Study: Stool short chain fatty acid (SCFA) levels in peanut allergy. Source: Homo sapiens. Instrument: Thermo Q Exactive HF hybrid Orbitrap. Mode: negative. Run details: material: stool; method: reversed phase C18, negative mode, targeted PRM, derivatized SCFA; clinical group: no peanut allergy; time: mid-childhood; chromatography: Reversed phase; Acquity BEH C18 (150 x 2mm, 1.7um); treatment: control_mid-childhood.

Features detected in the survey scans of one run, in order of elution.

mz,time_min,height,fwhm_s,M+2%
185.0668,8.91,2.9e4,3,-
225.0550,8.93,2.7e4,4,-
279.1213,8.93,3.2e4,7,-
337.1535,8.93,3.1e4,5,-
332.1116,8.93,3.1e4,3,-
199.0388,8.93,2.9e4,4,-
266.0795,8.95,4.1e4,12,-
343.1274,8.95,4.1e4,18,-
233.0870,8.95,4.1e4,16,-
295.1314,8.96,4.9e4,18,-
317.1368,8.96,4.7e4,23,-
180.0519,8.96,4.7e4,4,-
369.1430,8.96,4.6e4,3,-
302.1372,8.96,4.4e4,7,-
322.1422,8.96,4.4e4,15,-
198.0415,8.96,4.3e4,30,-
188.0673,8.96,4.3e4,5,-
205.0919,8.96,4.1e4,3,-
154.0249,8.96,4.0e4,13,-
265.1057,8.96,4.0e4,20,-
269.0896,8.96,3.9e4,14,-
345.1320,8.96,3.9e4,4,-
357.1432,8.96,3.8e4,2,-
311.1011,8.96,3.7e4,3,-
281.0794,8.96,3.6e4,10,-
263.1150,8.96,3.5e4,4,-
174.0495,8.96,3.5e4,15,-
356.1479,8.96,3.5e4,4,-
263.0789,8.96,3.4e4,10,-
161.0559,8.96,3.4e4,13,-
256.1031,8.96,3.3e4,4,-
259.1314,8.96,3.3e4,19,-
281.1268,8.96,3.6e4,8,-
231.0507,8.96,3.1e4,3,-
291.0850,8.96,3.0e4,3,-
304.1165,8.97,4.8e4,11,-
238.1097,8.97,4.2e4,13,-
185.0577,8.97,3.9e4,17,-
199.0834,8.97,3.6e4,4,-
161.0653,8.97,3.2e4,3,-
266.1049,8.98,4.4e4,18,-
209.0577,8.98,4.2e4,17,-
150.0300,8.98,3.8e4,10,-
347.1375,8.98,3.3e4,3,-
212.9826,8.99,3.5e4,13,-
229.1092,8.99,3.6e4,13,-
381.1434,8.99,3.6e4,5,-
174.0299,9.00,4.6e4,1,-
261.0742,9.00,3.9e4,20,-
344.1478,9.00,3.2e4,2,-
367.1274,9.00,3.2e4,4,-
182.0928,9.01,3.4e4,32,-
205.9357,9.02,4.5e4,3,-
260.9164,9.02,2.4e4,4,-
238.9315,9.03,2.5e4,2,-
175.0507,9.03,4.0e4,4,-
262.0848,9.03,3.4e4,1,-
168.0559,9.03,3.3e4,1,-
233.0871,9.04,4.0e4,6,-
227.0574,9.04,3.5e4,4,-
329.1369,9.04,3.4e4,6,-
302.1259,9.04,2.7e4,2,-
243.0635,9.04,2.7e4,2,-
199.0818,9.05,4.6e4,15,-
174.0300,9.05,4.5e4,3,-
265.1209,9.05,3.9e4,15,-
174.0495,9.05,3.8e4,17,-
366.1434,9.05,3.7e4,11,-
282.0999,9.05,3.5e4,3,-
337.1534,9.05,3.3e4,6,-
291.1002,9.05,3.1e4,2,-
178.9771,9.05,3.0e4,5,-
350.1486,9.05,2.8e4,3,-
241.0731,9.06,4.2e4,26,-
198.0668,9.06,4.0e4,9,-
156.0769,9.06,3.7e4,19,-
318.1212,9.06,3.4e4,6,-
205.0919,9.06,3.2e4,4,-
178.9483,9.06,3.1e4,13,-
301.1420,9.06,2.8e4,4,-
349.1171,9.06,3.1e4,3,-
311.1013,9.06,2.9e4,3,-
167.0930,9.06,2.5e4,4,-
300.1105,9.07,3.3e4,3,-
367.1276,9.07,3.0e4,4,-
188.0673,9.07,3.0e4,2,-
251.0899,9.07,3.0e4,3,-
163.0983,9.07,3.0e4,1,-
187.0386,9.07,2.7e4,3,-
321.1317,9.07,3.8e4,5,-
358.1273,9.07,3.4e4,5,-
263.1151,9.07,3.2e4,4,-
357.1432,9.07,3.1e4,3,-
225.0549,9.07,3.1e4,3,-
344.1478,9.07,2.6e4,2,-
209.0829,9.08,3.7e4,5,-
369.1431,9.08,3.4e4,3,-
228.9903,9.08,2.9e4,9,-
281.9502,9.09,4.0e4,16,-
173.9255,9.09,3.3e4,2,-
290.1162,9.10,3.8e4,13,-
282.0999,9.10,3.4e4,2,-
234.0882,9.10,2.7e4,2,-
381.1434,9.10,2.6e4,3,-
266.0796,9.11,3.6e4,3,-
259.1314,9.11,3.5e4,7,-
290.1009,9.11,3.1e4,4,-
229.1205,9.11,2.7e4,2,-
186.0435,9.11,2.7e4,3,-
254.0898,9.12,4.4e4,31,-
317.1369,9.12,3.8e4,2,-
227.0573,9.12,3.7e4,5,-
268.1205,9.12,3.5e4,2,-
161.0653,9.12,2.7e4,2,-
173.9254,9.12,3.4e4,3,-
236.9294,9.12,3.3e4,4,-
232.9145,9.14,3.5e4,2,-
174.0301,9.14,5.1e4,5,-
258.9159,9.14,3.3e4,9,-
281.9501,9.14,2.9e4,3,-
268.1055,9.15,4.2e4,16,-
279.1212,9.15,4.1e4,12,-
195.9766,9.15,3.6e4,14,-
174.0859,9.15,3.0e4,3,-
168.0559,9.15,2.9e4,4,-
174.0246,9.15,2.8e4,3,-
189.0605,9.16,3.0e4,4,-
178.9771,9.16,3.0e4,6,-
349.1534,9.16,3.0e4,2,-
299.1012,9.18,3.8e4,6,-
337.1534,9.18,3.5e4,10,-
180.0601,9.18,5.0e4,35,-
343.1274,9.18,4.9e4,3,-
174.0299,9.18,4.8e4,4,-
153.0490,9.18,4.6e4,12,-
259.0839,9.18,4.5e4,38,-
266.0795,9.18,4.5e4,6,-
318.1213,9.18,4.5e4,3,-
326.1010,9.18,4.3e4,17,-
358.1271,9.18,4.3e4,4,-
346.1271,9.18,4.1e4,3,-
255.1101,9.18,4.1e4,9,-
202.0811,9.18,4.1e4,27,-
273.0744,9.18,4.0e4,6,-
175.0507,9.18,4.0e4,5,-
177.0663,9.18,4.0e4,17,-
231.0630,9.18,4.0e4,4,-
245.0682,9.18,4.0e4,21,-
151.0252,9.18,4.0e4,5,-
329.1368,9.18,3.8e4,4,-
349.1170,9.18,3.8e4,6,-
163.0983,9.18,3.8e4,6,-
262.0847,9.18,3.7e4,9,-
300.1104,9.18,3.7e4,9,-
305.1370,9.18,3.6e4,8,-
150.0300,9.18,3.6e4,9,-
321.1318,9.18,3.6e4,7,-
378.1436,9.18,3.6e4,27,-
172.0720,9.18,3.6e4,13,-
265.1058,9.18,3.6e4,10,-
180.0883,9.18,3.6e4,3,-
229.0920,9.18,3.4e4,2,-
263.1150,9.18,3.4e4,5,-
352.1279,9.18,3.3e4,3,-
345.1319,9.18,3.3e4,6,-
261.0741,9.18,3.2e4,10,-
290.1009,9.18,3.2e4,6,-
191.0762,9.19,4.5e4,21,-
310.1165,9.19,4.2e4,12,-
200.0825,9.19,3.9e4,28,-
182.0928,9.19,3.6e4,8,-
292.1318,9.19,3.5e4,6,-
228.9902,9.19,2.6e4,5,-
269.0897,9.20,5.0e4,8,-
154.0249,9.20,4.6e4,6,-
295.1313,9.20,4.2e4,14,-
188.0673,9.20,3.8e4,6,-
233.1154,9.20,3.8e4,37,-
198.0668,9.20,3.6e4,5,-
347.1376,9.20,3.4e4,11,-
161.0559,9.20,3.4e4,12,-
175.0710,9.20,3.1e4,3,-
281.0795,9.20,3.8e4,8,-
362.1486,9.20,3.8e4,9,-
166.9235,9.22,4.1e4,10,-
185.0576,9.24,4.8e4,7,-
346.1271,9.24,3.2e4,2,-
163.0253,9.24,3.1e4,1,-
356.1478,9.24,3.1e4,2,-
344.1478,9.24,3.1e4,7,-
315.1327,9.24,3.0e4,2,-
239.1149,9.24,2.6e4,3,-
178.9771,9.24,3.2e4,7,-
229.0920,9.25,3.9e4,2,-
156.0307,9.25,3.8e4,5,-
352.1279,9.25,3.5e4,3,-
241.0499,9.25,3.2e4,2,-
326.1010,9.26,3.1e4,2,-
175.0506,9.26,2.8e4,2,-
251.1150,9.26,4.8e4,15,-
182.0928,9.26,3.8e4,4,-
180.0884,9.26,3.5e4,2,-
160.0871,9.26,3.4e4,10,-
357.1431,9.26,3.0e4,3,-
343.1274,9.26,3.0e4,2,-
324.1327,9.26,3.0e4,3,-
281.1268,9.26,3.0e4,5,-
186.0435,9.26,2.9e4,2,-
185.0659,9.26,2.9e4,3,-
305.1369,9.27,3.2e4,3,-
195.9766,9.27,3.3e4,4,-
232.9145,9.27,2.9e4,5,-
194.9238,9.28,4.2e4,7,-
316.9480,9.28,2.5e4,2,-
303.9137,9.28,4.5e4,9,-
205.9362,9.28,3.6e4,3,-
171.9799,9.28,3.1e4,3,-
163.0982,9.28,3.0e4,4,-
161.0653,9.29,2.8e4,2,-
178.9483,9.30,3.2e4,2,-
191.0192,9.30,2.9e4,3,-
329.1369,9.31,3.1e4,5,-
185.0576,9.31,2.8e4,3,-
213.0533,9.31,2.6e4,3,-
205.9372,9.32,3.2e4,2,-
326.1009,9.33,3.8e4,3,-
185.0669,9.33,3.1e4,4,-
183.0041,9.33,4.6e4,4,-
247.0010,9.33,3.9e4,23,-
241.0499,9.33,3.1e4,3,-
188.0673,9.33,3.1e4,4,-
216.0775,9.34,4.4e4,34,-
198.0668,9.34,3.4e4,2,-
174.0301,9.35,5.0e4,8,-
205.0919,9.35,3.6e4,2,-
229.0921,9.36,4.0e4,4,-
381.1431,9.36,3.6e4,2,-
177.0662,9.36,3.3e4,3,-
156.0769,9.37,3.9e4,5,-
340.1528,9.37,3.3e4,3,-
159.0402,9.38,4.6e4,45,-
352.1277,9.38,4.4e4,2,-
354.1324,9.38,4.4e4,45,-
261.1556,9.38,4.1e4,3,-
242.1161,9.38,3.2e4,4,-
302.1372,9.39,5.0e4,17,-
299.1010,9.39,4.9e4,3,-
186.0515,9.39,4.8e4,7,-
360.1329,9.39,4.7e4,4,-
175.0506,9.39,4.5e4,6,-
330.1773,9.39,4.3e4,3,-
180.0884,9.39,4.3e4,5,-
318.1321,9.39,4.3e4,39,-
302.1260,9.39,4.2e4,3,-
350.1485,9.39,3.9e4,18,-
190.0384,9.40,5.0e4,53,-
298.1166,9.41,4.5e4,4,-
347.0858,9.42,3.9e4,4,-
378.1436,9.43,4.5e4,5,-
367.1274,9.43,4.1e4,6,-
238.1098,9.43,4.5e4,28,-
321.1317,9.43,4.1e4,6,-
247.0006,9.43,3.3e4,3,-
251.0685,9.44,5.1e4,7,-
231.0631,9.44,4.8e4,10,-
362.1488,9.44,4.7e4,3,-
357.1432,9.44,4.7e4,2,-
308.0904,9.44,4.5e4,4,-
160.0871,9.44,4.3e4,5,-
229.0920,9.44,4.3e4,5,-
315.1326,9.44,3.9e4,3,-
202.0811,9.44,5.1e4,4,-
311.1013,9.44,4.5e4,6,-
291.1002,9.44,4.2e4,3,-
227.0572,9.44,3.8e4,11,-
326.1010,9.44,3.7e4,4,-
212.9826,9.44,3.7e4,3,-
203.9381,9.45,5.0e4,2,-
233.9845,9.45,4.5e4,23,-
161.0559,9.46,4.8e4,9,-
161.0653,9.47,4.5e4,4,-
268.1054,9.48,5.1e4,6,-
281.1270,9.48,4.8e4,6,-
225.1070,9.48,4.6e4,6,-
154.0249,9.48,4.5e4,14,-
229.1204,9.49,4.6e4,4,-
166.0249,9.49,4.5e4,8,-
175.0506,9.49,4.4e4,5,-
310.1164,9.49,3.7e4,3,-
168.0559,9.50,4.3e4,5,-
300.1104,9.51,4.8e4,10,-
319.1062,9.51,4.8e4,4,-
209.0829,9.51,4.7e4,23,-
334.1171,9.51,4.7e4,4,-
324.1325,9.51,4.4e4,14,-
349.1169,9.51,4.4e4,3,-
212.9826,9.51,4.2e4,8,-
290.1009,9.51,4.1e4,4,-
170.0352,9.52,5.1e4,6,-
165.0297,9.52,5.0e4,11,-
210.0516,9.52,4.8e4,37,-
326.1010,9.52,4.3e4,4,-
381.1433,9.52,4.2e4,5,-
302.1259,9.52,5.1e4,3,-
301.1419,9.52,4.2e4,5,-
251.0899,9.52,4.0e4,3,-
174.0859,9.53,3.9e4,5,-
161.0114,9.54,4.1e4,3,-
225.1070,9.55,4.1e4,3,-
233.9306,9.56,4.1e4,2,-
378.1436,9.56,4.7e4,6,-
356.1479,9.56,4.7e4,6,-
180.0883,9.56,4.5e4,3,-
261.0741,9.56,4.5e4,8,-
310.1166,9.56,4.4e4,2,-
305.1369,9.56,4.3e4,4,-
163.0982,9.56,4.3e4,4,-
349.1534,9.56,4.2e4,4,-
277.0093,9.57,4.6e4,6,-
259.0838,9.57,4.3e4,3,-
310.9311,9.57,4.2e4,5,-
184.9153,9.57,4.1e4,11,-
175.9587,9.57,4.0e4,7,-
346.1269,9.57,4.9e4,10,-
281.0793,9.57,4.5e4,4,-
242.1158,9.57,4.1e4,3,-
175.0507,9.57,3.9e4,2,-
303.1113,9.58,3.6e4,4,-
318.1214,9.60,3.5e4,4,-
151.0252,9.60,3.3e4,3,-
201.0969,9.60,4.3e4,3,-
182.0928,9.63,5.1e4,14,-
268.1317,9.64,5.1e4,12,-
154.0249,9.64,4.4e4,6,-
185.0657,9.64,4.4e4,8,-
210.0517,9.64,5.0e4,2,-
256.1033,9.64,4.7e4,2,-
286.1313,9.64,3.6e4,3,-
244.1030,9.65,5.0e4,2,-
279.1212,9.65,4.8e4,9,-
231.0633,9.65,4.6e4,2,-
161.0114,9.65,4.6e4,8,-
297.1286,9.66,4.0e4,4,-
324.1396,9.66,4.8e4,4,-
172.0720,9.69,3.5e4,2,-
233.9307,9.69,3.5e4,3,-
184.9153,9.69,4.4e4,4,-
332.1116,9.71,4.3e4,3,-
175.0811,9.71,3.5e4,2,-
354.1435,9.71,3.7e4,4,-
255.1100,9.72,4.2e4,3,-
160.0871,9.72,4.2e4,4,-
174.0858,9.73,4.6e4,7,-
168.0558,9.73,4.2e4,2,-
161.0653,9.73,4.2e4,3,-
352.1277,9.74,4.8e4,9,-
329.1370,9.74,4.6e4,8,-
242.1158,9.74,4.2e4,6,-
360.1330,9.74,3.7e4,3,-
274.1312,9.74,4.7e4,6,-
358.1272,9.74,4.7e4,11,-
321.1316,9.74,4.5e4,5,-
234.0883,9.74,3.7e4,3,-
245.0680,9.75,4.9e4,16,-
165.0297,9.75,4.4e4,10,-
301.1168,9.75,4.2e4,2,-
229.1092,9.75,4.2e4,3,-
349.1169,9.75,4.4e4,4,-
263.0788,9.75,4.3e4,2,-
176.0225,9.75,3.9e4,6,-
199.0834,9.76,4.9e4,3,-
346.1270,9.76,4.5e4,7,-
281.0898,9.76,4.5e4,5,-
299.1010,9.76,4.0e4,4,-
344.1112,9.76,3.7e4,4,-
319.1062,9.77,5.0e4,5,-
159.0402,9.77,4.8e4,6,-
360.1429,9.77,4.7e4,3,-
151.0252,9.77,4.1e4,8,-
188.0226,9.77,4.0e4,7,-
175.0506,9.77,3.8e4,2,-
154.0249,9.77,4.5e4,2,-
311.1012,9.78,5.1e4,14,-
231.0630,9.78,4.9e4,5,-
291.1003,9.78,3.9e4,2,-
259.0838,9.78,5.1e4,6,-
190.0384,9.78,5.0e4,14,-
277.1843,9.78,4.4e4,10,-
229.1204,9.79,4.7e4,8,-
175.9587,9.79,4.2e4,4,-
173.0576,9.79,3.6e4,3,-
172.0720,9.80,3.8e4,4,-
212.9826,9.81,4.4e4,3,-
277.0094,9.82,4.9e4,6,-
184.9153,9.82,4.2e4,3,-
168.0559,9.82,5.1e4,9,-
250.0735,9.82,4.2e4,2,-
159.0402,9.82,4.1e4,2,-
182.0928,9.85,4.9e4,6,-
163.0982,9.85,5.1e4,6,-
